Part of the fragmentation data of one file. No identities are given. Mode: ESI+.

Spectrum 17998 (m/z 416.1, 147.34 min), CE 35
415.8 100
392.8 86
398.0 84
343.9 48
375.1 43
346.0 41
328.1 40
372.0 39
345.0 38
397.3 35
327.0 31
374.1 29
355.9 27
342.9 25

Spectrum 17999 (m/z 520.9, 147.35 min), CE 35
504.0 100
299.8 62
298.8 60
282.0 37
281.1 36
503.4 16
505.2 10
300.8 7
416.1 6
283.2 5

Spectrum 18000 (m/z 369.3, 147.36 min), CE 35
368.9 100
351.0 88
345.8 79
328.1 70
298.9 50
327.0 44
324.9 36
310.2 33
281.1 31
363.6 24
282.0 21
358.8 19
344.8 18
342.4 16

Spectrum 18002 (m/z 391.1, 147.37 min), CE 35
148.8 100
390.8 66
279.1 32
373.1 27
346.8 25
166.9 24
368.0 15
318.9 15
349.9 13
362.7 13
320.0 11
367.2 10
365.7 9
364.7 9

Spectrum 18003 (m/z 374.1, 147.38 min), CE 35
358.0 100
373.8 72
356.0 53
350.7 47
302.1 25
333.1 22
329.2 20
330.1 17
314.0 16
332.2 13
316.1 11
303.1 11
254.3 10
304.1 10

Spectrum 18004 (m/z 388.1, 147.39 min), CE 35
387.7 100
369.9 73
364.8 62
346.2 46
347.0 43
364.0 41
371.1 27
316.1 25
328.0 22
343.9 22
317.0 19
315.1 17
329.3 17
261.8 17

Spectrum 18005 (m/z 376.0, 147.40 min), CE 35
358.0 100
375.9 93
331.9 90
316.0 83
347.9 59
363.6 55
352.7 52
304.0 52
359.1 48
332.9 44
316.9 44
357.1 39
334.9 38
334.0 37

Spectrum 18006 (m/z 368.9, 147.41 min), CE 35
368.8 100
351.0 90
327.2 69
344.6 40
324.9 39
345.8 36
298.8 23
340.7 21
281.9 21
328.2 20
310.2 18
326.0 18
149.0 17
294.0 16

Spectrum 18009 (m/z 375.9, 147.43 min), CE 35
358.1 100
375.9 79
331.8 48
316.1 47
352.7 39
333.1 38
304.2 34
246.9 30
334.9 29
347.8 29
330.9 26
262.6 25
359.0 22
334.0 22

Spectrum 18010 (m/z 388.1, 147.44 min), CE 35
387.8 100
370.2 71
364.8 63
346.1 58
371.2 42
272.1 36
347.0 34
328.2 33
369.4 29
316.0 28
344.0 26
260.0 26
317.0 22
271.0 20

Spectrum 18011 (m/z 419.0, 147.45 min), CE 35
395.5 100
377.8 97
330.1 93
375.0 92
401.1 79
377.1 46
358.2 43
376.3 42
346.1 39
390.9 36
343.1 35
374.0 31
409.8 29
290.0 29

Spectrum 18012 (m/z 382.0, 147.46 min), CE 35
340.9 100
381.9 80
364.0 72
358.8 72
340.3 48
339.0 35
292.1 30
177.0 28
338.1 25
318.7 22
317.8 21
309.9 20
358.1 20
337.3 18

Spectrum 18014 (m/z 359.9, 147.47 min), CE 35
359.8 100
342.0 82
336.5 79
316.0 64
286.1 57
243.9 52
319.0 45
289.0 39
341.2 38
271.1 35
285.4 32
300.0 30
299.0 27
289.9 26

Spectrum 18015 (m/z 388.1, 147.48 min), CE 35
387.9 100
370.0 96
364.9 94
328.2 55
315.9 43
371.2 35
346.0 34
344.1 34
369.3 33
330.1 30
346.7 25
317.1 25
313.8 23
364.2 21

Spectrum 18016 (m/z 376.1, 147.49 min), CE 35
358.0 100
352.6 89
375.9 59
331.9 53
334.9 50
316.0 47
347.7 46
334.1 41
332.9 39
303.9 39
262.5 31
304.9 23
330.9 22
301.9 22

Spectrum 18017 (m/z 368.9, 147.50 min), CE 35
368.9 100
327.1 69
351.1 50
345.9 46
328.0 36
350.4 34
299.0 33
325.0 30
358.9 23
310.0 20
294.9 18
281.0 17
282.1 16
363.7 15

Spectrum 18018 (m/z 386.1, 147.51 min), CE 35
385.8 100
367.9 51
327.1 34
329.1 33
363.0 27
345.0 24
313.9 23
257.9 19
362.2 16
377.0 14
342.0 14
342.8 14
311.8 13
328.2 12

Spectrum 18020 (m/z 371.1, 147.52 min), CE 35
355.1 100
352.8 5
371.0 4

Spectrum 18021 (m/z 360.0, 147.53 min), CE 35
359.8 100
336.8 75
342.1 61
316.0 60
299.9 53
319.1 50
288.0 48
285.6 41
244.1 38
341.4 37
286.4 22
333.6 22
318.0 21
289.0 18

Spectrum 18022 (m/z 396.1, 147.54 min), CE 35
321.7 100
339.9 66
278.1 45
354.1 37
339.2 22
355.1 21
395.9 19
377.7 17
277.5 14
372.4 13
336.3 11
323.6 8
222.0 7
352.8 7

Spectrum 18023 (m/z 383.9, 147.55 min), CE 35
383.9 100
359.9 59
366.0 55
342.0 54
293.1 28
360.8 25
324.0 21
325.9 20
364.9 18
296.1 17
343.2 15
341.3 14
327.0 13
359.1 13

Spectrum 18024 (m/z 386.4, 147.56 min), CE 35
367.9 100
362.8 56
326.8 55
343.0 48
329.0 48
369.0 45
342.0 30
344.9 30
376.7 27
314.9 25
324.4 24
312.0 24
313.9 21
297.9 20

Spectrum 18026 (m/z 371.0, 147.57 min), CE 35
355.1 100
370.8 7

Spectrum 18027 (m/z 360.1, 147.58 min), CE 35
336.7 100
359.8 100
316.0 70
318.8 66
341.5 50
342.1 47
288.1 45
285.9 44
287.4 40
300.1 39
318.0 37
244.1 29
232.0 23
284.0 22

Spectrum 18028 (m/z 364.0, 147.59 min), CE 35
319.9 100
346.1 71
363.9 62
306.1 47
323.0 45
340.7 41
318.9 40
335.7 32
273.9 27
275.7 27
305.2 25
246.9 24
347.1 22
289.3 21

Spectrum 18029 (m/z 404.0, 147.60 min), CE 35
386.0 100
362.9 73
403.8 70
331.9 66
329.1 60
314.2 57
379.9 55
380.5 48
385.2 47
360.3 42
276.0 39
330.1 37
247.9 36
344.0 32

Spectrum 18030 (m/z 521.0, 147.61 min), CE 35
504.1 100
299.8 68
298.8 58
282.0 39
281.1 30
505.1 23
503.4 21
300.8 13
298.2 10
283.1 7
416.1 5

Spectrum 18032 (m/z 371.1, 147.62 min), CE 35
355.1 100

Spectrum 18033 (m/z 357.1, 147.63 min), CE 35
356.8 100
287.0 88
339.0 38
284.8 32
269.0 29
312.9 24
333.5 22
286.2 18
330.6 18
315.9 15
344.8 13
267.1 12
282.6 12
297.0 12

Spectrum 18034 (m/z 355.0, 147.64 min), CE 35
284.9 100
267.0 28
355.0 20
310.8 12
344.6 10
268.9 9
326.9 7
331.9 7
337.1 7
328.6 7
339.2 5
336.4 4

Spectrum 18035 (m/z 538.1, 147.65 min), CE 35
519.9 100
521.1 46
298.7 41
299.7 38
281.1 31
282.0 30
300.8 20
283.1 16
417.2 5
416.1 5

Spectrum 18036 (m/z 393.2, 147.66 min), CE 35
375.0 100
336.8 84
303.0 78
148.9 73
352.0 63
369.8 62
320.8 61
281.0 55
150.0 52
348.8 44
317.1 39
369.1 39
364.9 35
350.0 31

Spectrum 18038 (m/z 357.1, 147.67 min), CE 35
356.7 100
286.9 82
269.0 31
333.8 28
286.0 26
339.2 21
315.7 20
312.9 19
297.0 18
284.9 16
350.8 11
328.9 11
283.0 10
341.1 10

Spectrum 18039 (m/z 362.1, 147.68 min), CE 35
317.9 100
361.8 88
344.0 79
318.9 55
338.7 41
335.9 34
289.9 29
321.0 29
334.0 27
344.9 27
316.8 26
288.1 26
290.8 22
304.0 22

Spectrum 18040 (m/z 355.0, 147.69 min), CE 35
284.9 100
267.0 29
354.8 23
310.6 10
337.2 9
331.8 8
269.0 7
344.9 6
339.1 5
326.8 5

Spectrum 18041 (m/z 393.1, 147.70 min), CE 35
148.8 100
392.8 89
374.9 64
302.8 37
351.9 36
337.0 34
149.9 34
280.0 32
364.7 30
348.9 28
369.7 28
261.5 24
167.0 21
320.3 21

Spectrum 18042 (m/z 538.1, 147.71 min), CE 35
520.0 100
521.0 55
298.8 47
299.7 42
281.1 31
282.0 31
300.8 22
283.2 16
519.3 9
416.1 7
417.2 5

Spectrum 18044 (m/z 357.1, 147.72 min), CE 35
287.0 100
338.7 33
286.2 28
316.0 28
269.1 27
333.9 24
296.9 20
284.8 18
313.1 15
315.1 14
329.0 14
271.1 12
333.2 9
265.1 8

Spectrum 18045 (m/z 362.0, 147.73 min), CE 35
317.9 100
344.1 80
361.7 79
319.9 56
343.4 54
288.0 50
318.9 46
316.8 46
320.9 45
302.1 37
333.9 36
290.0 27
305.2 26
338.8 26

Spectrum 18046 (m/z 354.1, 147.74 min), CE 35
353.7 100
335.9 96
330.7 42
310.0 38
310.9 26
312.1 24
282.1 24
313.0 21
345.0 20
326.2 18
264.1 17
327.1 17
283.1 16
328.8 16

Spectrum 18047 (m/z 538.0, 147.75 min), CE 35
520.0 100
298.8 50
521.0 47
299.9 41
281.2 37
282.1 25
300.8 21
283.1 13
519.3 11
416.1 8
417.1 4

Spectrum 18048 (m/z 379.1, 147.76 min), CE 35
323.1 100
378.7 41
267.0 32
361.0 31
335.0 27
307.9 21
322.3 17
291.3 15
355.8 14
350.8 13
337.9 13
335.9 12
248.9 10
336.8 10

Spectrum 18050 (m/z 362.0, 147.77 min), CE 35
361.8 100
318.0 99
344.1 72
338.5 56
289.9 52
319.1 46
317.1 45
320.9 39
302.1 37
305.8 31
287.9 28
320.0 27
334.3 24
335.6 23

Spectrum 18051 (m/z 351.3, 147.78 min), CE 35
327.7 100
309.9 41
275.0 39
322.7 35
333.0 31
273.0 18
307.0 17
309.1 13
276.8 13
278.8 11
345.7 11
260.6 9
325.9 9
291.1 9

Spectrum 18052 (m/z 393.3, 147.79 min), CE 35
375.0 100
337.0 88
352.1 82
320.6 69
369.9 65
302.9 52
350.9 45
317.0 43
281.0 41
319.0 37
369.3 36
305.1 33
148.9 33
275.0 32

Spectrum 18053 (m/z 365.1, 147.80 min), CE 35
347.0 100
341.8 67
320.9 66
364.8 55
324.0 53
336.9 41
292.9 35
245.0 28
306.9 27
321.8 25
291.0 24
213.2 24
277.0 24
355.8 22

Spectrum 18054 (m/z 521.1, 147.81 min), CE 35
505.1 100
298.6 89
504.0 64
299.8 60
300.8 52
281.1 39
283.2 36
282.2 31
502.9 16
520.9 9
479.9 6
476.5 5
416.3 5
462.0 4

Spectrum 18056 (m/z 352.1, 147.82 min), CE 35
282.2 100
333.8 72
351.9 51
307.7 46
328.8 45
323.7 34
308.8 25
310.8 25
291.3 16
309.9 16
273.7 14
342.8 13
288.0 12
292.0 12

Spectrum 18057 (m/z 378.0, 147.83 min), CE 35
322.0 100
334.0 69
377.8 63
360.1 30
354.7 26
248.0 23
334.9 21
265.7 20
336.0 16
321.3 16
333.0 16
337.0 14
260.9 14
272.0 14

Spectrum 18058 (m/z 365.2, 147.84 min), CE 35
364.8 100
341.6 73
321.0 65
347.0 54
321.8 44
324.0 43
288.8 28
336.9 28
320.3 27
213.0 26
292.9 26
307.0 26
305.1 23
275.0 19

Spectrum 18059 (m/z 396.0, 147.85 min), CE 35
339.9 100
321.8 91
354.1 56
277.8 50
355.0 27
395.8 22
372.9 21
338.9 20
378.1 20
372.1 13
377.3 11
148.9 10
282.8 8
319.1 8

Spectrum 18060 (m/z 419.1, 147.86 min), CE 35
378.0 100
400.5 98
418.8 88
395.9 77
375.7 73
358.2 68
329.9 65
399.1 58
374.8 57
395.0 53
312.1 51
390.4 51
373.9 49
401.2 46

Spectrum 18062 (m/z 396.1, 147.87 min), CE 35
321.9 100
340.0 69
277.9 69
354.1 40
339.4 28
355.1 27
378.1 19
372.1 13
395.8 12
353.0 10
335.9 8
320.1 7
373.0 7
377.1 6

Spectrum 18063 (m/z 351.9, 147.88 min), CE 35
282.1 100
334.0 64
310.1 46
351.8 45
328.8 35
275.0 25
291.8 25
308.0 22
279.9 20
327.9 19
278.0 17
307.2 16
333.0 14
274.0 13

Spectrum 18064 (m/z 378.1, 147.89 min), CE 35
321.9 100
333.9 32
360.0 31
377.7 20
265.9 16
333.0 15
248.0 13
337.1 13
354.9 13
335.0 11
349.8 10
318.4 10
304.0 9
260.9 9

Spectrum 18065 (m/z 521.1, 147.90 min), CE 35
504.0 100
298.8 69
299.8 53
505.0 47
281.2 39
282.1 33
300.8 30
283.1 14

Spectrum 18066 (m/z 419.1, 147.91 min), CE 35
395.8 100
378.0 53
419.0 41
345.0 40
399.9 37
358.1 33
289.9 32
400.8 30
330.0 30
359.0 28
376.0 26
328.2 24
337.6 22
347.1 22

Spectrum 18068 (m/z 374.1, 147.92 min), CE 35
358.2 100
350.9 63
355.9 50
332.9 38
357.5 36
302.0 27
314.1 23
329.9 19
345.8 18
364.8 17
332.1 17
328.9 16
350.2 15
245.8 15

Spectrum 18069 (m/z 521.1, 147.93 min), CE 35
504.0 100
298.9 63
299.9 52
505.1 48
281.0 38
282.0 36
300.7 26
298.3 24
503.4 18
283.1 15

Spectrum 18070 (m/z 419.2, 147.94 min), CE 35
401.1 100
378.1 87
395.7 77
419.1 47
374.7 46
274.4 31
390.6 25
148.9 21
354.9 20
393.5 19
346.9 19
358.9 18
332.9 18
404.3 15

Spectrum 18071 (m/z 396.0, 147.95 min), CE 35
321.7 100
339.9 93
354.1 55
278.0 52
354.9 31
339.1 19
395.8 18
377.8 17
372.8 8
371.7 8
308.0 8
353.4 8
367.8 7
386.8 7

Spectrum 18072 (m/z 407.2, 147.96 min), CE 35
317.8 100
335.6 41
317.0 38
406.9 32
389.0 28
334.6 19
383.7 16
366.0 16
347.2 10
380.1 9
332.9 9
365.2 8
361.9 8
343.0 8

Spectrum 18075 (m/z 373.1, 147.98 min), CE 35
357.2 100
372.7 22
356.6 12
354.9 10
349.8 9
260.1 6
187.0 5
146.8 5
259.0 4

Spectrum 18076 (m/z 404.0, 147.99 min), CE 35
403.8 100
385.5 69
386.2 49
332.1 43
362.9 38
380.7 38
269.7 36
276.1 34
315.0 30
330.1 29
247.7 28
314.2 24
360.2 23
344.0 23

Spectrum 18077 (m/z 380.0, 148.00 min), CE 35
379.7 100
323.2 98
361.9 79
335.6 76
338.9 60
356.9 57
307.9 50
324.1 48
292.0 40
290.0 39
336.8 35
338.0 34
351.9 33
267.1 31

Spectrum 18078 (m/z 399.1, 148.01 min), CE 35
398.8 100
381.1 79
358.1 61
357.1 54
323.0 46
375.5 40
338.1 32
255.1 28
324.6 24
339.3 23
380.1 22
321.0 22
355.1 19
341.1 18

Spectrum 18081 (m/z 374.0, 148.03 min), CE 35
350.8 100
358.1 95
373.8 77
332.9 51
356.1 44
330.0 39
302.1 30
357.1 27
355.4 24
300.2 21
329.0 20
258.0 19
331.9 18
314.0 16

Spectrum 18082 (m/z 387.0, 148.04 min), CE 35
386.7 100
368.7 55
345.9 33
343.1 27
378.1 22
316.1 22
298.0 21
299.1 20
314.9 19
322.3 18
258.2 16
314.1 16
326.2 15
269.7 14

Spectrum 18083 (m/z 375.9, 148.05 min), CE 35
375.9 100
358.0 79
359.0 75
332.0 72
316.1 56
352.9 47
347.9 41
247.0 34
357.1 32
333.8 31
303.1 31
331.0 30
349.8 28
304.0 25

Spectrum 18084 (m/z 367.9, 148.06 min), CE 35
350.1 100
367.9 78
344.9 75
177.0 63
326.1 58
349.4 51
279.6 51
149.0 49
249.9 48
294.0 45
343.4 37
323.9 36
327.0 33
297.3 28

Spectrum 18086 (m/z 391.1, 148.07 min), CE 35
149.0 100
391.0 47
279.0 30
166.9 26
372.9 25
367.8 20
350.1 17
346.9 12
319.0 9
331.1 8
318.0 7
300.9 7
260.9 7
348.0 6

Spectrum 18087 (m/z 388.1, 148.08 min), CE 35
370.1 100
364.6 80
343.8 43
346.0 36
316.0 32
316.9 32
347.0 30
371.0 26
328.1 25
272.2 21
315.3 20
271.4 20
345.0 19
300.1 18

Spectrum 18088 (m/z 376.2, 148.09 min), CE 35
358.1 100
375.9 56
331.8 55
352.6 39
334.7 39
288.0 38
347.9 37
316.0 30
333.9 29
247.9 27
332.9 26
303.9 24
357.5 22
349.0 21

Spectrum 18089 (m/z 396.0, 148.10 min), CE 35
339.9 100
321.9 98
277.9 60
354.1 35
355.0 28
395.8 23
378.1 18
353.0 11
372.9 10
371.2 10
305.9 10
377.0 9
372.2 9
336.1 9

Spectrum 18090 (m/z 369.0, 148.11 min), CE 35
368.9 100
350.8 56
327.1 49
324.7 41
345.8 37
340.9 27
344.6 25
328.0 21
298.9 20
148.9 14
295.2 13
356.8 11
312.1 11
278.8 10

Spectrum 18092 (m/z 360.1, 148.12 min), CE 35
359.8 100
342.0 70
336.8 61
315.9 58
318.8 56
287.8 33
270.0 28
299.9 28
285.9 26
244.1 26
331.8 20
317.9 18
336.1 18
303.9 17

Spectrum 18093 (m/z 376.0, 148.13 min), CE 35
375.7 100
357.9 84
331.9 51
347.8 40
352.8 29
316.1 24
334.9 23
330.8 23
333.9 22
246.9 20
302.1 18
318.2 17
304.0 16
352.2 14

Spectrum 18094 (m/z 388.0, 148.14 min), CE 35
387.8 100
364.7 100
370.1 80
346.9 47
344.0 45
378.9 41
316.0 38
328.0 32
272.1 31
371.3 31
271.2 28
331.9 28
314.9 24
342.9 23

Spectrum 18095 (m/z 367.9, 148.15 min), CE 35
350.1 100
367.8 87
326.2 71
344.8 69
177.0 67
293.7 61
323.9 52
280.0 47
278.1 39
343.7 38
250.0 38
349.3 37
148.8 33
327.0 31

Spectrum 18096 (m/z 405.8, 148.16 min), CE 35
381.8 100
405.9 63
316.0 62
388.1 57
364.0 56
387.0 50
333.4 46
365.0 32
332.2 30
315.1 28
396.1 26
348.1 25
345.5 23
362.9 22

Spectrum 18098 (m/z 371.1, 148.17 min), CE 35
355.0 100
370.7 8

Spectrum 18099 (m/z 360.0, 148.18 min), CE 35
359.7 100
341.9 68
336.8 56
316.0 51
318.9 41
288.0 24
286.1 20
336.1 19
300.0 18
318.1 16
351.0 16
289.0 16
285.4 15
317.1 15

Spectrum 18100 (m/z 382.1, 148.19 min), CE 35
341.0 100
358.7 91
381.9 83
363.9 83
340.1 42
322.2 32
176.9 31
353.6 25
338.9 23
320.3 22
337.9 20
292.0 19
311.0 19
306.0 18

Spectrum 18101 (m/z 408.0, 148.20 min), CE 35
317.8 100
318.9 48
335.4 33
408.0 16
389.6 14
379.4 10
336.3 8
366.9 8
366.0 7
384.8 7
390.2 6
351.0 5
348.0 5
338.7 4

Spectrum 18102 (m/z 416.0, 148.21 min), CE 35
415.9 100
372.9 87
393.0 76
343.4 64
356.7 59
345.9 59
398.0 57
371.8 51
345.0 50
392.3 48
359.8 46
325.8 44
326.9 35
344.2 35

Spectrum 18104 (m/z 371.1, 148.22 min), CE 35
355.1 100
370.8 10

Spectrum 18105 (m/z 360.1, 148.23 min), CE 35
336.9 100
341.9 91
316.0 82
287.7 63
319.1 54
243.9 39
300.1 38
317.1 38
289.9 32
286.1 29
318.2 29
285.5 27
348.0 23
272.0 22

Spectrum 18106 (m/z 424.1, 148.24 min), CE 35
339.9 100
278.0 75
423.8 51
368.0 40
334.9 36
405.9 35
333.8 28
382.0 25
364.2 24
383.0 23
351.8 18
379.8 16
148.9 15
350.0 13

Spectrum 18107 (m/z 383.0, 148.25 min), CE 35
382.8 100
359.8 44
293.2 38
342.0 30
365.2 29
364.5 28
338.7 26
354.8 16
327.0 15
357.0 15
310.9 12
291.0 12
341.4 11
318.9 11

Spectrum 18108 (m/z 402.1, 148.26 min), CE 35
383.6 100
378.8 99
401.9 94
330.0 84
361.0 78
342.1 56
329.0 56
360.1 54
358.1 52
328.1 45
273.2 44
331.1 35
356.3 32
267.7 32

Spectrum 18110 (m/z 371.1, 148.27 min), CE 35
355.1 100
370.8 6
